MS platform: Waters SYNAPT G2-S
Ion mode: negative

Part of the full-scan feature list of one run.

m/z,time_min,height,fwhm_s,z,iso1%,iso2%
511.208,6.20,3.7e3,16,-,-,-
185.117,6.20,3.5e3,29,-,-,-
403.154,6.20,3.3e3,16,-,-,-
537.224,6.20,3.1e3,24,-,-,-
499.207,6.20,2.9e3,20,-,-,-
539.239,6.26,8.7e5,17,1,25,-
541.253,6.26,2.6e5,17,1,23,5
607.224,6.26,3.0e4,29,-,-,-
407.185,6.26,1.8e4,20,1,19,10
431.185,6.26,1.6e4,17,1,19,-
609.239,6.26,1.6e4,25,1,32,-
577.215,6.26,8.9e3,12,1,30,-
505.255,6.26,8.2e3,20,-,-,-
497.229,6.26,7.7e3,37,-,-,-
447.215,6.26,4.8e3,17,1,23,-
239.090,6.26,4.7e3,25,-,-,-
183.101,6.26,2.8e3,17,-,-,-
509.229,6.32,2.4e4,16,1,27,-
425.174,6.32,2.4e4,16,-,-,-
462.169,6.32,2.2e4,29,1,27,-
267.121,6.32,1.0e4,16,-,-,-
475.172,6.32,6.6e3,20,-,-,-
527.274,6.32,5.0e3,32,-,-,-
411.158,6.32,4.7e3,37,1,31,-
299.092,6.32,4.3e3,16,-,-,-
503.240,6.32,4.2e3,20,-,-,-
433.200,6.40,9.9e4,17,1,18,-
387.160,6.40,3.1e4,17,1,7,-
455.181,6.40,1.6e4,17,1,19,-
385.163,6.40,1.5e4,25,-,-,-
273.167,6.40,1.1e4,17,-,-,-
341.119,6.40,1.1e4,13,-,-,-
327.140,6.40,7.1e3,25,-,-,-
231.031,6.40,5.7e3,20,-,-,-
445.183,6.40,5.5e3,37,-,-,-
409.105,6.40,4.0e3,25,-,-,-
213.111,6.40,3.5e3,25,-,-,-
481.235,6.46,2.1e5,22,1,22,-
511.245,6.46,7.8e4,17,1,28,-
453.168,6.46,4.9e4,17,1,25,-
437.174,6.46,3.0e4,17,-,-,-
464.293,6.46,1.8e4,20,1,26,-
549.220,6.46,1.5e4,17,-,-,-
165.091,6.46,1.4e4,13,-,-,-
583.299,6.46,9.2e3,13,-,-,-
523.244,6.46,6.8e3,22,1,31,-
469.162,6.46,4.4e3,17,-,-,-
155.107,6.46,4.1e3,37,-,-,-
233.078,6.46,4.1e3,22,-,-,-
397.107,6.46,3.1e3,24,-,-,-
221.079,6.46,3.0e3,24,-,-,-
373.144,6.54,2.8e4,20,-,-,-
389.175,6.54,1.9e4,25,1,21,-
413.195,6.54,4.4e3,17,-,-,-
477.204,6.54,2.9e3,25,-,-,-
479.219,6.60,1.5e5,17,1,24,-
525.261,6.60,4.1e4,20,1,29,-
640.320,6.60,1.4e4,29,-,-,-
505.256,6.60,1.4e4,25,1,31,11
319.187,6.60,1.1e4,32,-,-,-
403.191,6.60,8.2e3,17,1,25,-
457.200,6.60,4.9e3,34,-,-,-
539.275,6.60,4.6e3,20,-,-,-
429.169,6.60,4.3e3,20,1,22,-
225.112,6.60,3.7e3,24,-,-,-
593.245,6.60,3.6e3,36,1,31,-
162.022,6.60,3.4e3,34,-,-,-
425.137,6.60,3.4e3,17,-,-,-
405.113,6.68,8.0e4,12,1,19,-
467.185,6.68,7.4e4,12,-,-,-
193.035,6.68,3.6e4,16,-,-,-
415.191,6.68,2.6e4,20,1,21,-
473.099,6.68,2.3e4,16,-,-,-
175.024,6.68,1.9e4,34,1,6,-
443.186,6.68,1.5e4,16,-,-,-
507.215,6.68,1.4e4,24,-,-,-
643.357,6.68,3.7e3,16,-,-,-
253.142,6.68,2.8e3,34,1,23,-
401.175,6.68,2.8e3,24,-,-,-
352.081,6.74,1.2e5,16,-,-,-
215.128,6.74,4.2e4,12,-,-,-
319.137,6.74,2.1e4,12,-,-,-
441.170,6.74,1.4e4,17,-,-,-
113.024,6.74,1.2e4,29,1,7,-
329.157,6.74,7.6e3,20,-,-,-
413.175,6.74,5.2e3,37,1,21,-
459.215,6.74,5.0e3,24,1,25,-
487.247,6.74,4.3e3,20,1,36,-
197.117,6.74,4.0e3,16,-,-,-
287.147,6.74,3.9e3,32,-,-,-
273.131,6.74,3.4e3,32,-,-,-
295.118,6.74,3.1e3,34,-,-,-
271.153,6.74,2.9e3,41,-,-,-
343.136,6.80,3.0e4,16,1,17,-
435.217,6.80,2.1e4,16,-,-,-
583.302,6.80,1.3e4,16,-,-,-
527.241,6.80,1.3e4,16,-,-,-
413.212,6.80,1.0e4,16,1,25,-
411.122,6.80,9.1e3,12,-,-,-
481.199,6.80,8.7e3,25,1,28,-
529.257,6.80,7.7e3,16,-,-,-
167.107,6.80,4.5e3,17,-,-,-
349.198,6.80,4.1e3,16,-,-,-
532.303,6.80,3.2e3,24,-,-,-
169.123,6.80,3.1e3,49,-,-,-
249.110,6.80,2.8e3,20,-,-,-
407.274,6.88,5.0e5,20,-,-,-
565.291,6.88,3.5e4,17,1,29,-
427.191,6.88,1.1e4,20,1,27,-
429.206,6.88,8.3e3,49,-,-,-
227.127,6.88,8.0e3,20,-,-,-
279.124,6.88,6.9e3,17,-,-,-
439.189,6.88,3.5e3,37,-,-,-
225.148,6.88,3.2e3,20,-,-,-
419.187,6.88,3.0e3,29,-,-,-
331.172,6.94,1.8e5,17,-,-,-
495.215,6.94,3.9e4,17,-,-,-
567.306,6.94,3.4e4,20,-,-,-
613.347,6.94,1.9e4,24,-,-,-
511.209,6.94,1.8e4,13,-,-,-
446.284,6.94,1.5e4,20,-,-,-
367.135,6.94,1.3e4,17,-,-,-
213.148,6.94,7.0e3,17,-,-,-
280.619,6.94,5.9e3,44,2,44,-
493.235,6.94,4.8e3,24,-,-,-
589.288,6.94,4.6e3,22,1,45,-
625.344,6.94,2.9e3,17,-,-,-
416.223,6.94,2.9e3,29,-,-,-
553.217,6.94,2.8e3,25,-,-,-
511.282,7.02,7.1e4,13,-,-,-
431.221,7.02,1.5e4,13,1,22,-
417.206,7.02,1.4e4,22,1,19,-
345.151,7.02,1.3e4,17,-,-,-
509.194,7.02,1.2e4,17,-,-,-
463.226,7.02,6.6e3,20,1,33,-
579.267,7.02,4.7e3,22,-,-,-
464.294,7.02,4.2e3,20,-,-,-
469.218,7.02,4.0e3,29,-,-,-
453.204,7.02,3.5e3,20,-,-,-
291.120,7.02,3.3e3,36,-,-,-
528.254,7.08,3.3e4,12,1,27,9
367.153,7.08,3.2e4,25,-,-,-
229.143,7.08,3.0e4,17,-,-,-
391.191,7.08,2.4e4,13,1,18,-
509.229,7.08,2.0e4,17,-,-,-
267.121,7.08,1.6e4,17,-,-,-
461.231,7.08,1.3e4,20,-,-,-
627.362,7.08,1.2e4,17,1,38,-
301.162,7.08,9.7e3,20,-,-,-
251.125,7.08,7.1e3,20,-,-,-
495.251,7.08,4.6e3,29,-,-,-
335.091,7.08,4.3e3,29,-,-,-
333.202,7.08,3.4e3,17,-,-,-
496.260,7.08,2.9e3,12,-,-,-
465.241,7.16,4.4e5,16,1,23,-
533.226,7.16,3.6e4,16,-,-,-
369.150,7.16,1.2e4,12,-,-,-
539.238,7.16,8.3e3,37,-,-,-
199.133,7.16,7.9e3,16,-,-,-
405.258,7.16,5.8e3,24,-,-,-
401.211,7.16,3.6e3,16,-,-,-
425.174,7.16,3.4e3,24,-,-,-
509.266,7.22,4.7e4,20,1,27,-
215.164,7.22,3.6e4,17,-,-,-
607.336,7.22,7.2e3,20,1,34,18
283.150,7.22,6.7e3,17,-,-,-
323.146,7.22,3.4e3,16,-,-,-
287.608,7.22,2.9e3,24,2,33,-
448.299,7.28,2.6e4,24,-,-,-
227.127,7.28,9.4e3,29,1,13,-
211.133,7.28,4.2e3,29,-,-,-
311.182,7.28,3.5e3,16,-,-,-
446.283,7.36,7.9e4,25,-,-,-
315.177,7.36,7.8e4,17,-,-,-
369.168,7.36,4.8e4,20,1,20,19
471.233,7.36,3.1e4,20,1,29,11
337.159,7.36,1.8e4,17,-,-,-
514.268,7.36,9.7e3,25,-,-,-
415.226,7.36,9.4e3,13,-,-,-
511.245,7.36,7.9e3,13,-,-,-
183.138,7.36,5.5e3,24,1,16,-
187.133,7.36,4.5e3,17,-,-,-
467.256,7.36,3.8e3,17,-,-,-
499.281,7.36,3.2e3,20,-,-,-
523.244,7.36,2.8e3,25,-,-,-
243.158,7.42,3.7e4,17,-,-,-
223.132,7.42,3.5e4,13,-,-,-
489.260,7.42,1.8e4,13,-,-,-
209.153,7.42,1.3e4,17,-,-,-
265.140,7.42,1.1e4,17,-,-,-
195.138,7.42,4.4e3,17,-,-,-
441.205,7.42,3.6e3,41,-,-,-
253.142,7.42,3.6e3,25,-,-,-
225.148,7.42,3.2e3,17,-,-,-
453.204,7.50,5.1e3,17,-,-,-
329.193,7.50,3.9e3,29,-,-,-
459.251,7.50,3.4e3,17,-,-,-
327.159,7.50,3.4e3,22,-,-,-
573.280,7.50,3.0e3,22,-,-,-
395.201,7.56,7.4e3,17,1,32,-
331.244,7.56,7.1e3,20,-,-,-
223.099,7.56,5.7e3,13,-,-,-
229.179,7.56,4.9e3,17,-,-,-
224.060,7.56,3.4e3,42,2,26,-
411.196,7.56,3.3e3,17,-,-,-
193.086,7.56,3.2e3,32,1,20,-
512.259,7.64,1.6e5,12,1,27,-
214.049,7.64,9.3e3,15,-,-,-
340.999,7.64,7.8e3,20,-,-,-
325.143,7.64,5.3e3,20,-,-,-
207.138,7.64,5.2e3,15,-,-,-
273.204,7.64,4.2e3,15,-,-,-
329.229,7.64,3.2e3,36,1,22,-
283.098,7.64,3.1e3,15,-,-,-
293.173,7.70,2.4e4,37,1,18,-
241.142,7.70,2.1e4,20,1,15,-
257.173,7.70,1.9e4,17,-,-,-
197.153,7.70,1.5e4,17,1,15,-
221.153,7.70,1.4e4,20,-,-,-
299.183,7.70,6.8e3,17,-,-,-
361.159,7.70,5.9e3,20,-,-,-
279.156,7.70,5.2e3,17,-,-,-
267.121,7.76,7.3e4,20,-,-,-
223.132,7.76,2.2e4,15,-,-,-
325.180,7.76,1.2e4,40,1,18,-
237.148,7.76,9.1e3,15,-,-,-
315.214,7.76,4.0e3,15,-,-,-
201.148,7.76,3.3e3,37,-,-,-
725.380,7.84,5.7e5,13,-,-,-
315.250,7.84,4.9e4,17,1,17,-
243.195,7.84,3.9e4,13,-,-,-
343.208,7.84,7.7e3,12,-,-,-
351.179,7.84,5.7e3,25,-,-,-
239.127,7.84,5.3e3,25,-,-,-
311.181,7.84,5.0e3,17,-,-,-
383.236,7.84,4.2e3,25,1,19,-
397.216,7.90,8.4e3,17,1,19,-
227.163,7.90,5.0e3,29,-,-,-
341.175,7.90,3.5e3,29,1,21,-
194.081,7.98,1.2e5,12,-,-,-
287.219,7.98,3.8e4,17,1,17,-
255.158,7.98,8.3e3,17,1,15,-
271.189,7.98,7.2e3,17,1,20,-
355.206,7.98,4.1e3,17,-,-,-
294.176,7.98,3.6e3,17,-,-,-
279.123,7.98,3.6e3,17,-,-,-
211.169,7.98,3.3e3,17,-,-,-
313.198,7.98,3.0e3,17,-,-,-
341.228,8.04,5.3e3,17,-,-,-
339.159,8.04,4.3e3,29,1,20,-
283.107,8.04,4.3e3,13,-,-,-
249.149,8.04,3.4e3,25,-,-,-
215.164,8.12,5.6e3,20,-,-,-
357.223,8.12,5.6e3,20,-,-,-
237.115,8.12,5.1e3,15,-,-,-
259.189,8.12,3.0e3,29,-,-,-
368.971,8.18,1.2e4,12,-,-,-
447.231,8.18,8.1e3,17,-,-,-
225.148,8.18,3.4e3,25,-,-,-
181.159,8.18,2.8e3,17,-,-,-
313.234,8.24,3.1e4,15,1,18,-
285.204,8.24,2.1e4,15,1,19,-
327.213,8.24,7.6e3,20,1,16,-
307.186,8.24,5.3e3,15,-,-,-
273.204,8.24,3.2e3,32,-,-,-
381.220,8.24,3.2e3,15,1,30,-
343.244,8.32,1.0e5,13,1,20,-
411.229,8.32,1.3e4,13,-,-,-
229.179,8.32,6.9e3,25,-,-,-
297.240,8.32,6.4e3,17,-,-,-
443.166,8.32,4.4e3,17,-,-,-
221.152,8.32,3.7e3,24,-,-,-
315.250,8.38,1.3e5,13,1,18,2
371.238,8.38,2.8e4,17,-,-,-
455.238,8.38,8.7e3,12,1,26,7
393.219,8.38,6.7e3,22,-,-,-
383.235,8.38,6.1e3,17,1,19,-
309.203,8.38,2.9e3,37,-,-,-
277.141,8.46,1.7e5,17,-,-,-
285.113,8.46,9.3e4,13,-,-,-
313.177,8.46,6.4e3,22,-,-,-
299.219,8.51,7.1e3,17,1,18,-
369.222,8.51,4.3e3,17,-,-,-
341.228,8.51,3.2e3,24,-,-,-
233.152,8.60,2.0e4,15,-,-,-
385.252,8.60,5.9e3,15,-,-,-
221.152,8.65,4.9e5,17,-,-,-
285.075,8.65,2.9e3,17,-,-,-
353.173,8.65,2.8e3,37,1,34,-
235.167,8.71,1.3e4,15,-,-,-
243.194,8.71,8.4e3,29,1,14,-
291.156,8.71,6.5e3,15,1,16,-
355.243,8.71,3.4e3,32,-,-,-
573.168,8.79,2.2e5,13,1,27,5
371.237,8.79,9.0e4,13,-,-,-
343.243,8.79,4.0e4,17,1,19,-
315.249,8.79,3.9e4,17,1,17,3
439.223,8.79,1.3e4,13,-,-,-
373.243,8.79,3.1e3,15,-,-,-
379.208,8.79,2.8e3,41,-,-,-
328.150,8.85,1.4e4,17,-,-,-
399.267,8.85,7.5e3,20,-,-,-
428.072,8.85,6.7e3,13,-,-,-
479.059,8.85,5.1e3,12,-,-,-
369.131,8.85,3.6e3,17,1,27,-
357.132,8.85,3.5e3,25,-,-,-
365.224,8.85,3.4e3,17,-,-,-
251.129,8.93,2.6e4,17,1,13,10
418.965,8.93,8.0e3,13,-,-,-
571.153,8.93,7.0e3,12,-,-,-
401.246,8.93,6.6e3,17,1,18,-
337.195,8.93,3.1e3,49,-,-,-
250.142,8.99,1.8e5,20,-,-,-
271.224,8.99,1.1e5,17,1,15,2
283.224,8.99,5.8e4,17,1,4,-
257.209,8.99,5.0e4,17,1,14,-
269.209,8.99,4.9e4,17,1,15,-
255.193,8.99,4.1e4,17,1,16,-
295.224,8.99,2.4e4,17,1,20,-
305.171,8.99,2.1e4,13,-,-,-
233.152,8.99,1.9e4,17,-,-,-
285.239,8.99,1.6e4,17,1,19,-
213.184,8.99,1.3e4,17,-,-,-
241.178,8.99,1.2e4,17,1,18,-
437.282,8.99,9.2e3,34,-,-,-
267.193,8.99,8.6e3,17,1,16,-
317.134,8.99,8.4e3,12,-,-,-
301.234,8.99,8.0e3,17,1,19,-
199.169,8.99,6.8e3,12,-,-,-
253.214,8.99,6.7e3,17,-,-,-
327.249,8.99,6.6e3,17,-,-,-
281.209,8.99,6.5e3,17,1,20,-
299.219,8.99,6.5e3,20,1,25,-
311.218,8.99,5.7e3,17,-,-,-
297.203,8.99,5.6e3,17,-,-,-
325.233,8.99,5.3e3,29,-,-,-
263.129,8.99,5.3e3,25,1,11,-
229.157,8.99,5.0e3,17,-,-,-
369.258,8.99,4.7e3,20,1,30,-
341.264,8.99,4.7e3,17,-,-,-
339.210,8.99,4.6e3,17,1,22,-
355.279,8.99,4.2e3,17,1,19,-
369.294,8.99,4.2e3,17,-,-,-
353.264,8.99,3.8e3,17,-,-,-
339.248,8.99,3.8e3,42,1,26,-
327.212,8.99,3.7e3,17,-,-,-
223.204,8.99,3.6e3,25,-,-,-
311.127,8.99,3.6e3,15,-,-,-
341.228,8.99,3.5e3,17,-,-,-
211.205,8.99,3.3e3,20,-,-,-
367.279,8.99,3.3e3,20,1,37,-
329.264,8.99,3.2e3,17,1,22,32
239.198,8.99,3.0e3,17,-,-,-
277.177,8.99,2.8e3,22,-,-,-
118.927,8.99,2.8e3,94,-,-,-
416.312,8.99,2.7e3,29,1,35,-
299.255,9.07,1.5e5,15,1,16,2
299.092,9.07,1.1e5,15,-,-,-
367.240,9.07,1.3e4,20,1,24,-
415.262,9.07,1.1e4,20,-,-,-
399.177,9.07,1.0e4,20,-,-,-
249.147,9.13,6.3e4,20,-,-,-
264.157,9.13,2.8e4,17,-,-,-
263.163,9.13,5.2e3,17,-,-,-
407.273,9.19,3.0e3,20,1,20,-
313.107,9.27,2.4e4,17,1,28,-
313.270,9.27,8.3e3,25,1,25,-
325.233,9.27,7.6e3,13,1,18,-
341.264,9.27,6.6e3,17,1,28,-
279.229,9.27,3.5e3,17,-,-,-
194.904,9.27,3.3e3,106,-,-,-
297.239,9.33,5.0e4,45,1,20,-
311.197,9.33,2.8e4,29,-,-,-
425.155,9.33,9.1e3,13,-,-,-
397.162,9.33,7.6e3,29,1,35,-
323.254,9.41,9.3e3,17,-,-,-
429.278,9.41,7.8e3,17,1,26,-
377.266,9.47,1.6e4,82,1,28,8
451.334,9.47,1.4e4,24,-,-,-
311.254,9.47,7.3e3,29,1,21,-
116.928,9.55,6.8e4,127,-,-,-
216.852,9.55,1.2e4,33,-,-,-
117.928,9.55,7.3e3,138,-,-,-
325.270,9.55,4.4e3,25,1,20,-
199.849,9.55,3.9e3,37,-,-,-
256.843,9.55,3.5e3,44,-,-,-
271.224,9.61,3.7e4,17,-,-,-
427.171,9.61,2.7e4,17,1,29,-
327.122,9.61,2.4e4,17,1,25,-
327.249,9.61,1.0e4,17,1,22,-
429.151,9.61,5.1e3,17,-,-,-
443.292,9.61,3.7e3,20,1,18,-
395.234,9.61,3.6e3,25,-,-,-
339.195,9.67,5.9e3,73,1,26,11
449.317,9.67,4.6e3,28,-,-,-
353.137,9.75,4.2e4,17,1,29,-
379.151,9.80,1.2e4,17,-,-,-
607.082,9.80,2.9e3,16,-,-,-
341.137,9.88,2.2e5,12,1,23,-
431.184,9.88,1.3e5,36,1,33,12
